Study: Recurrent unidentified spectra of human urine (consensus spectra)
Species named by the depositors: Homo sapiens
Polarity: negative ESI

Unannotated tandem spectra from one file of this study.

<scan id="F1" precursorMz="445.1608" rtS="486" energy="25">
<peak_mz>428.0550 310.9975 310.0136 273.0332 269.0670 264.1073 263.1040 245.0931 193.0356 181.0482 175.0249 159.0662 145.0618 113.0243</peak_mz>
<RelativeIntensity>31 75 39 45 41 22 999 21 23 229 20 146 496 68</RelativeIntensity>
</scan>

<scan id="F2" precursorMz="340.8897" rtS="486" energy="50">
<peak_mz>223.9566 162.8383 160.8413 127.8693 125.8723</peak_mz>
<RelativeIntensity>24 999 52 152 85</RelativeIntensity>
</scan>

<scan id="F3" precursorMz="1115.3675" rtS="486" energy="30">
<peak_mz>587.1432 569.1321 566.1631 565.1612 547.1508 529.1404 504.1447 447.1195 430.0922 429.1087 412.0820 411.0983 319.0607 263.1032 245.0926 145.0610 127.0504</peak_mz>
<RelativeIntensity>88 24 21 912 453 68 29 106 101 155 34 24 47 845 37 999 70</RelativeIntensity>
</scan>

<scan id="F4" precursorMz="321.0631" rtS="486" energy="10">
<peak_mz>321.0625 277.0290 264.1072 263.1038 174.9559 145.0616</peak_mz>
<RelativeIntensity>999 13 17 461 20 15</RelativeIntensity>
</scan>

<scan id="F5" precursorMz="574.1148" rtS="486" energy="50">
<peak_mz>395.0553 377.0448 352.0689 351.0654 325.0861 324.0546 323.0705 317.0083 291.0290 273.0184 259.0028 244.0113 243.0077 236.0230 235.0108 234.0074 227.0128 218.0124 217.0284 215.0127 208.0280 206.0123 178.0497 160.0391 134.0598</peak_mz>
<RelativeIntensity>60 30 32 265 91 85 82 90 78 46 82 25 400 134 62 999 48 33 101 45 67 38 151 43 192</RelativeIntensity>
</scan>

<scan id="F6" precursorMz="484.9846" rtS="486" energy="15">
<peak_mz>230.9968</peak_mz>
<RelativeIntensity>999</RelativeIntensity>
</scan>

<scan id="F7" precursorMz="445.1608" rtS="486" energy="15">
<peak_mz>445.1608 428.0559 263.1041 181.0482 175.0250 159.0663 145.0619 113.0243</peak_mz>
<RelativeIntensity>527 25 999 174 24 136 28 24</RelativeIntensity>
</scan>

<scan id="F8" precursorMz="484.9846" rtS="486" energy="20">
<peak_mz>230.9969 151.0398</peak_mz>
<RelativeIntensity>999 29</RelativeIntensity>
</scan>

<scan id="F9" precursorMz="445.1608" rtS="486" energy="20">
<peak_mz>445.1601 263.1040 181.0482 159.0662 145.0618 113.0243</peak_mz>
<RelativeIntensity>78 999 188 115 126 21</RelativeIntensity>
</scan>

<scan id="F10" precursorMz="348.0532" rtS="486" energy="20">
<peak_mz>348.0526 268.0955 172.0696 113.0243</peak_mz>
<RelativeIntensity>831 999 22 26</RelativeIntensity>
</scan>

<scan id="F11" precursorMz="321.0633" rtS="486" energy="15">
<peak_mz>321.0626 263.1040 174.9560 145.0617</peak_mz>
<RelativeIntensity>374 999 22 121</RelativeIntensity>
</scan>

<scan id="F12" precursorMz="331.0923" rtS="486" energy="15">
<peak_mz>331.0915 263.1040 145.0618</peak_mz>
<RelativeIntensity>33 999 136</RelativeIntensity>
</scan>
